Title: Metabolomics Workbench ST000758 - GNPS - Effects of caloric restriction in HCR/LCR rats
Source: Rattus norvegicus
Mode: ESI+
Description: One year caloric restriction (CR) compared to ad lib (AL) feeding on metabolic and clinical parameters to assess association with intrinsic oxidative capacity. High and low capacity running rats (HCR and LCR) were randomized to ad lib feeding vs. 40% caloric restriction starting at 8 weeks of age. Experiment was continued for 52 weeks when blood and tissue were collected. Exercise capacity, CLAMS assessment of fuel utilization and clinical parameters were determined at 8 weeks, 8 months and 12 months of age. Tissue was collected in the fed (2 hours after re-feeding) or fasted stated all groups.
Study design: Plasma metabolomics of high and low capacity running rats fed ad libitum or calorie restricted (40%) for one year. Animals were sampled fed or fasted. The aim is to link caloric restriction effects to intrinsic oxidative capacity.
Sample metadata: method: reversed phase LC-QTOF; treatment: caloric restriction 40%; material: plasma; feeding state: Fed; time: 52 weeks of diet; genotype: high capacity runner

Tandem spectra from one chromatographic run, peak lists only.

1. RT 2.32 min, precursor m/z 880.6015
>33%: 531.2745, 820.5620
8-33%: 524.3715, 548.3010, 623.3351, 624.3494, 862.5473
<8%: 151.0937, 184.0709, 350.3208, 397.1982, 411.1823, 503.2493, 546.3435, 562.3192, 818.5502, 819.5609, 844.5447

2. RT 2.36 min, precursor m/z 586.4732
>33%: 586.4789
8-33%: 372.2310, 373.2324
<8%: 89.0599, 133.0853, 134.0882, 135.0900, 177.1111, 178.1154, 179.1175, 283.1763, 329.2052, 371.2281, 528.3835, 555.3394, 569.4515, 584.5955

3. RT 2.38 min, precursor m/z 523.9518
>33%: 184.0732, 506.3602
8-33%: 104.1079, 124.9998, 341.3048
<8%: 86.0974, 166.0620, 258.1096, 447.2863

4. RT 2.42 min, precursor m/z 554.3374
>33%: 321.0290, 377.0887, 537.1901
8-33%: 371.1009, 433.1582, 496.3351, 546.3566, 554.3384
<8%: 147.0222, 165.0343, 223.0705, 225.0458, 262.0849, 355.0718, 371.0891, 433.1757, 481.1211, 538.2693

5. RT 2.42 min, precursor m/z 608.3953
>33%: 608.3870
8-33%: 184.0716, 550.3911
<8%: 104.1094, 124.9958, 367.3356, 492.3115, 524.3584, 524.3993, 548.3439, 550.3565, 591.3513

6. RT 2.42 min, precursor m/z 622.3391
>33%: 622.3389
8-33%: 562.3161
<8%: 104.1067, 162.9446, 184.0722, 236.9851, 447.2173, 459.2178, 477.2293, 503.2444, 503.2781, 506.2903, 510.7641, 524.3046, 524.3681, 563.2560, 580.3270, 620.3365

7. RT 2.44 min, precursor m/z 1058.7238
>33%: 1058.7192
8-33%: 524.3700, 1047.7301
<8%: 104.1070, 506.3622, 525.3770, 538.3831, 546.3532, 797.0369, 980.6195, 1048.7373, 1055.3145

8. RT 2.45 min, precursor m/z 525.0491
>33%: 184.0732, 507.3632
8-33%: 104.1078, 124.9993, 185.0759, 506.3592
<8%: 86.0977, 105.1107, 166.0618, 258.1091, 341.3041, 342.3072, 448.2897

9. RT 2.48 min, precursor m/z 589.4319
>33%: 589.4276
8-33%: 59.0623, 530.2665
<8%: 104.1190, 384.3344, 529.2250, 529.2998, 529.3753, 545.3940, 547.2332, 559.3493, 572.3353

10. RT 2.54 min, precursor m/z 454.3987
>33%: 240.1518, 241.1522, 437.3746, 454.3984
8-33%: 89.0615, 133.0858, 239.1456
<8%: 90.0642, 134.0917, 135.0929, 141.0894, 149.0250, 153.1085, 177.1052, 195.1218, 419.2446, 419.2979, 437.2577

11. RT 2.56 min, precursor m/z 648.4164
>33%: 648.4210
8-33%: 184.0721
<8%: 86.0984, 104.1057, 118.0868, 124.9998, 203.1436, 219.1745, 349.2460, 485.2264, 485.2502, 529.2809, 532.3062, 546.2509, 588.3339, 646.3364

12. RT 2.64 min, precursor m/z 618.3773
>33%: 618.3781
8-33%: 88.1124
<8%: 88.0800, 133.0648, 184.0701, 397.1995, 531.2576, 531.2783

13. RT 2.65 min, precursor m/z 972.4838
>33%: 637.3040
8-33%: 581.2425, 654.3306, 972.4800
<8%: 525.1782, 638.3080

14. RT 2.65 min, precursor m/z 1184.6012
>33%: 531.2739, 1184.5991
8-33%: 548.2994
<8%: 119.0858, 397.2015, 411.1808, 637.3027

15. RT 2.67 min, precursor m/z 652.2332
>33%: 184.0729, 635.2853
8-33%: 579.2303
<8%: 185.0739, 496.3197

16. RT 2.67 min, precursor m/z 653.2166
>33%: 636.2899, 637.3032
8-33%: 184.0717, 581.2377, 582.2346
<8%: 185.0786, 211.9632, 525.1797, 636.3284

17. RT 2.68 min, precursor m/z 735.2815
>33%: 599.8102, 600.3077
8-33%: 184.0728, 581.2338, 638.3027, 657.4187, 675.4443, 693.2527
<8%: 705.2738

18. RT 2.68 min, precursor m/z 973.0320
>33%: 637.3022, 638.3077
8-33%: 581.2410, 582.2432, 654.3296, 655.3336
<8%: 525.1798, 639.3105

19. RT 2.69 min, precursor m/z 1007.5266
>33%: 637.2998, 724.4076
8-33%: 354.3355, 581.2387, 638.3080, 654.3280, 947.5115, 1007.5186
<8%: 88.1125, 525.1791, 582.2466, 655.3325, 659.2877, 725.4128, 736.2768, 737.2918, 990.6270

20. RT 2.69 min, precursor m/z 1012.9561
>33%: 974.4263, 1012.9518
8-33%: 376.3175, 637.2986, 974.9247
<8%: 581.2364, 654.3278, 735.2793, 753.2674, 893.2595, 982.8920, 983.4342

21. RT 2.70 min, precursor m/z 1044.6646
>33%: 391.3409, 408.3670, 637.3022
8-33%: 195.1212, 654.3286, 974.9301, 984.5198, 1044.6565
<8%: 391.2829, 581.2407, 975.4269, 975.9305, 1014.4543

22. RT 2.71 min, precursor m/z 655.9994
>33%: 582.2448, 583.2478, 638.3078, 639.3109
8-33%: 526.1820, 527.1858
<8%: 337.0229, 338.0269, 393.0858, 394.0896, 525.1790, 581.2413, 637.3020, 640.3137

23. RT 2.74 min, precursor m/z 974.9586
>33%: 637.3046, 638.3098, 659.2861, 974.9625
8-33%: 581.2424, 639.3111, 640.3113, 654.3297
<8%: 525.1762, 582.2474, 583.2483, 641.3132, 655.3353, 656.3334, 657.3391, 660.2865, 966.4456

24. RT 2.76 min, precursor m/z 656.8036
>33%: 583.2487, 639.3112
8-33%: 527.1850, 582.2453
<8%: 526.1815, 581.2426, 637.3045, 638.3083, 640.3146

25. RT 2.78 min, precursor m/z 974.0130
>33%: 637.3032, 638.3078, 639.3054
8-33%: 581.2372, 582.2505, 583.2552, 638.3403, 640.3110, 654.3373, 655.3326, 656.3370
<8%: 337.2861, 581.2669, 643.3134, 654.3101, 656.3132, 657.3343, 661.3176

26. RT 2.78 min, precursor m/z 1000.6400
>33%: 151.0968, 347.3138, 364.3415, 1000.6383
<8%: 554.2642, 637.2912, 637.3160, 969.9949, 983.5497

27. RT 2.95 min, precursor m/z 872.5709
>33%: 872.5626
8-33%: 184.0729, 836.5382, 854.5573
<8%: 124.9990, 185.0770, 531.2703, 710.4380, 813.4526, 813.5211, 814.5709, 818.5245, 818.5558, 836.5702, 854.4926

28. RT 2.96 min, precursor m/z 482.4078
>33%: 283.1744, 482.4041
8-33%: 89.0592, 133.0856, 465.3738
<8%: 88.1117, 91.0739, 177.1148, 223.0659, 283.0482, 283.0619, 299.0776, 421.2685, 464.4023, 465.4052

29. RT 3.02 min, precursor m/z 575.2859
>33%: 433.1540
8-33%: 279.1130, 335.1755, 377.0894, 575.2846
<8%: 223.0492, 271.2010, 321.0241, 489.2061

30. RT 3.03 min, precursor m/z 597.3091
>33%: 537.2781, 597.3063
8-33%: 269.1328, 403.2101, 455.1347, 555.2917
<8%: 59.0602, 219.1717, 274.8814, 404.3588, 537.2310, 538.4109, 562.4857, 595.4158

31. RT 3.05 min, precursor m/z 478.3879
>33%: 88.1135
8-33%: 235.9170, 388.2381, 443.3733, 460.4395, 461.3031
<8%: 102.1294, 425.3521

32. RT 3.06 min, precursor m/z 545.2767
>33%: 229.0018, 435.1690, 545.2781
8-33%: 183.0427
<8%: 165.0293, 379.0959, 379.1116

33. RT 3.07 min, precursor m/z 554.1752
>33%: 355.0696, 371.1015
8-33%: 207.0293, 223.0611, 266.9999, 281.0523, 419.1829, 420.1871, 519.1442, 537.1376, 554.1738
<8%: 184.0731, 268.9785, 285.0112, 297.0833, 341.0168, 373.0761, 537.1688

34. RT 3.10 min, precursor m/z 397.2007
>33%: 119.0849, 380.2133, 397.1994
8-33%: 133.0632, 149.0229, 150.0271, 256.9688, 262.1501, 263.1248
<8%: 101.0608, 102.0624, 150.9645, 155.0338, 183.1187, 187.1070, 285.1679, 337.2352, 380.3462

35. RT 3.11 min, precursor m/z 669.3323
>33%: 669.3314
8-33%: 369.1846, 613.2757
<8%: 59.0605, 83.0481, 181.0228, 219.1760, 279.0957, 283.1208, 313.1195, 325.2299, 342.2390, 521.2398, 548.8925, 557.2133, 557.2366, 608.4897, 609.1600

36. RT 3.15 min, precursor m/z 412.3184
>33%: 275.2580, 352.3115
8-33%: 351.3068, 412.3204
<8%: 89.0603, 107.0702, 149.0238, 377.1901, 377.3403, 395.2128, 395.2855, 395.3191, 395.3471

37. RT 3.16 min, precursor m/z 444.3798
>33%: 324.2294, 342.2394, 384.2510
8-33%: 310.2114, 323.2249, 328.2262, 341.2353, 402.2604
<8%: 309.2116, 327.2226, 359.2479, 360.2532, 383.2538, 384.2883, 427.3105

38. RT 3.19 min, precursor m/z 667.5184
>33%: 667.5172
8-33%: 309.2095, 323.2254, 341.2341, 607.4974
<8%: 327.2218, 383.2477, 401.2536, 625.5020, 625.5312, 649.5118, 665.4178

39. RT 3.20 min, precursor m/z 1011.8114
>33%: 667.5164, 1011.8085
8-33%: 727.5377
<8%: 309.2092, 383.2463, 635.4890, 653.4992, 685.5237, 951.7870

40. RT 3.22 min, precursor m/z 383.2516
>33%: 323.2261, 341.2363, 383.2542
<8%: 359.2439

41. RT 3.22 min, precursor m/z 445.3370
>33%: 324.2329, 325.2359, 343.2369, 445.3348
8-33%: 83.0861, 309.2186, 309.2272, 310.2109, 311.2077, 323.2221, 325.2599, 351.3098, 384.2437, 385.2388, 385.2622, 385.2917, 385.3276, 417.3127

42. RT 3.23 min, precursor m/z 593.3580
>33%: 593.3624
8-33%: 307.1108, 363.1711, 419.2355, 455.1371, 475.3069
<8%: 251.0439, 475.2751, 475.2895, 533.3292, 537.2932, 576.4831

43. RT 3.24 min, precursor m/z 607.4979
>33%: 323.2260, 341.2358, 607.4977
8-33%: 219.1730, 435.2542, 478.3302, 572.4087
<8%: 156.0687, 308.1151, 373.1719, 434.7513, 479.3190, 487.2322, 547.2463, 572.3818, 589.4285, 590.4397

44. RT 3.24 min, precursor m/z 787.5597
>33%: 443.2674, 727.5368, 787.5557
8-33%: 309.2094, 383.2462, 667.5153
<8%: 327.2197, 401.2567, 461.2782, 635.4886, 653.4966

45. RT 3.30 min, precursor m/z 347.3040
>33%: 185.1640, 254.2694, 287.2172, 329.2899, 347.2998
8-33%: 95.0844, 117.0726, 227.0553, 312.2303, 329.3048
<8%: 69.0718

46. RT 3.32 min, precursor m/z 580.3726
>33%: 184.0696, 219.1748, 524.3751, 580.3693
8-33%: 104.1063, 353.2451, 451.3587, 524.3962

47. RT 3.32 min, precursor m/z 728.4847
>33%: 728.4813
8-33%: 184.0731, 668.5185
<8%: 309.2107, 383.2401, 383.2587, 384.2468, 443.2623, 444.2637, 545.4098, 607.4944, 608.4936, 608.5153, 667.5060, 669.4099, 686.5314, 693.3666, 711.4516

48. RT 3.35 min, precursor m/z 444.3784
>33%: 59.0625, 444.3846
8-33%: 315.1787, 323.2252, 324.2277, 342.2402, 384.2349, 384.2583, 384.2772, 427.3755
<8%: 88.1125, 130.9330, 310.2023, 310.2209, 322.0105, 328.2236, 409.2578, 427.3162

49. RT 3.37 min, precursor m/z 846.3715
>33%: 829.3475, 846.3677
8-33%: 184.0724, 551.2288, 695.2717, 828.5174, 828.5457
<8%: 119.0858, 263.1295, 279.1231, 495.1758, 551.2665, 623.1979, 634.4133, 660.4296, 674.4372, 810.5214, 828.5720

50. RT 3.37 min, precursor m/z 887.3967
>33%: 887.4056
<8%: 184.0721, 767.2164, 852.5450, 869.5120, 869.5432

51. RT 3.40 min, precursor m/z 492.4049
>33%: 102.1277, 307.1085, 363.1704, 419.2323, 475.3000, 492.4047
8-33%: 251.0468, 432.2395, 432.2662, 457.3600
<8%: 60.0838, 100.1123, 175.1144, 250.1474, 269.1534, 325.2181, 372.2615, 415.3345

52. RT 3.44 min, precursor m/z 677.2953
>33%: 617.1774
8-33%: 353.1918, 637.3040, 637.3477
<8%: 184.0716, 581.2906, 616.1630, 617.0987, 659.4539

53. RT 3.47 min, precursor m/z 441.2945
>33%: 441.2941
8-33%: 59.0631, 172.9442, 214.9586, 424.3889
<8%: 145.1047, 149.0197, 172.9359, 258.9502, 260.9219, 424.3730

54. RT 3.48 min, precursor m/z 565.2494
>33%: 565.2461
8-33%: 397.0543, 509.1833
<8%: 159.0812, 215.1463, 223.0416, 223.0550, 241.0659, 271.2119, 279.1119, 453.1160, 453.1347, 509.2279

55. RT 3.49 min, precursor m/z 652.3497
>33%: 652.3504
8-33%: 88.1131
<8%: 104.1098, 184.0660, 250.1761, 250.1885, 261.1004, 327.1963, 336.3233, 546.0853, 548.0329, 590.2411, 635.2753, 635.3199

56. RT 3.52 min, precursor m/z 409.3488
>33%: 149.0222, 150.0263, 392.2869, 409.3492
8-33%: 167.0330, 280.1616
<8%: 57.0719, 71.0853, 113.1337, 114.1356, 143.0895, 168.0376, 261.1501, 262.1555, 279.1558, 349.2336, 391.0402

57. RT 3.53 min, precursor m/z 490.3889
>33%: 100.1128, 473.1416
8-33%: 184.0738, 455.3415
<8%: 83.0818

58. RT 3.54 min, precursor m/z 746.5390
>33%: 728.5139, 746.5355
8-33%: 177.0904, 184.0725, 413.2668
<8%: 89.0625, 309.1615, 355.2411, 356.2895, 547.3126, 729.3130, 729.4922

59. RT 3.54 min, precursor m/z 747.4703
>33%: 506.1867, 562.2539, 618.3156, 674.3802, 729.5188, 747.4774
8-33%: 177.0892, 184.0731, 400.1494, 438.1972, 730.4257
<8%: 178.0944, 276.0938, 294.1147, 382.1468, 413.2653, 414.2673, 544.2413

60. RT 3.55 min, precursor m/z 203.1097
>33%: 83.0000, 101.0086, 143.0266, 143.0558
8-33%: 111.0053, 119.0176, 161.0673, 161.0727, 162.0078
<8%: 128.0613, 151.0728

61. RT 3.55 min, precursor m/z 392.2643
>33%: 149.0230, 150.0261
8-33%: 167.0330, 280.1617
<8%: 57.0727, 71.0864, 113.1319, 121.0275, 168.0368, 262.1512, 279.1602

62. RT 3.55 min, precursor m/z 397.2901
>33%: 119.0867, 149.0217, 150.0271, 155.0300, 173.0399, 216.9511, 256.9628, 274.9685, 285.1637, 303.1767, 337.2392, 361.2961, 380.2184
8-33%: 71.0875, 88.1139, 101.0616, 111.1199, 380.3394

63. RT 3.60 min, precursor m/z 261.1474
>33%: 98.9755, 99.9829, 141.0054, 158.9958
8-33%: 139.9991, 143.0515, 159.0356, 159.9886, 160.0020, 177.9823, 178.0063, 200.0624, 201.0257
<8%: 116.9860, 141.0339, 141.0439, 201.0468, 244.1525

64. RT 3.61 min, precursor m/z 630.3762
>33%: 531.2725, 630.3688
8-33%: 100.1115, 119.0880, 225.0707, 267.0019, 267.9853, 283.0517, 343.0267, 355.0755, 357.0630, 371.0989, 373.0993, 397.2000, 431.0872, 447.1125
<8%: 367.3346, 369.3472

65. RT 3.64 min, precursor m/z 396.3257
>33%: 149.0224, 396.3260
8-33%: 249.0734, 261.1478, 379.2141
<8%: 57.0703, 71.0874, 101.0602, 113.1300, 119.0832, 133.0823, 134.0977, 284.1655, 289.2509

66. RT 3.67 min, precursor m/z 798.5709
>33%: 391.2827, 780.5526, 798.5633
8-33%: 149.0231, 184.0729, 279.1580
<8%: 167.0335, 261.1478, 408.3100, 762.5418

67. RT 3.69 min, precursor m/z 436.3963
>33%: 149.0220, 391.2849, 419.3704, 436.3940
8-33%: 279.1593
<8%: 57.0677, 71.0891, 89.0588, 167.0311, 167.0421, 195.1199, 279.1417, 316.0074, 363.1915, 419.2450, 419.3410

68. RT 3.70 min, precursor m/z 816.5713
>33%: 816.5723
8-33%: 184.0724, 798.5600
<8%: 185.0754, 665.2637, 676.4534, 716.4777, 780.5447, 781.3279, 799.3356, 813.9399

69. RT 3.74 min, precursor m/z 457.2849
>33%: 323.2225, 341.2372, 397.2897, 401.2241, 457.2852
8-33%: 173.0400, 285.1671, 303.1804, 337.2372, 345.1628, 355.2471, 397.2580, 401.2524, 415.3043
<8%: 59.0639, 184.0699, 264.8947, 427.2549

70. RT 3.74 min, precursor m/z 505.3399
>33%: 505.3351
8-33%: 59.0631, 149.0151, 176.1286, 488.2769, 496.8719

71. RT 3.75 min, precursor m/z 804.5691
>33%: 804.5687
8-33%: 184.0718, 413.2645, 414.2685, 754.5315, 772.5346, 786.5563
<8%: 177.0901, 301.1490, 397.3258, 403.3264, 414.3041, 591.3323, 728.5250, 754.5640, 772.5639, 786.6055, 802.0178

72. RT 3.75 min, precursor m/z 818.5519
>33%: 818.5630
8-33%: 401.3392, 800.5759
<8%: 184.0723, 219.1758, 470.2125, 555.3488, 577.2726, 632.3284, 633.3301, 661.4015, 688.3979, 689.3957, 717.4771, 762.4885, 773.5270, 782.5677, 801.6818

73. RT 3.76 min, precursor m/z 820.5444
>33%: 802.5336, 820.5484
8-33%: 184.0719
<8%: 219.1773, 401.3494, 402.3472, 403.3553, 429.2320, 430.2339, 430.2502, 637.4953, 743.4532, 761.4694, 784.5791, 803.7154

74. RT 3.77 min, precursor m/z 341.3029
>33%: 341.3074
8-33%: 71.0880, 152.0587, 243.1161, 254.9508, 306.2096
<8%: 57.0736, 98.9773, 100.9822, 160.9972, 165.0698
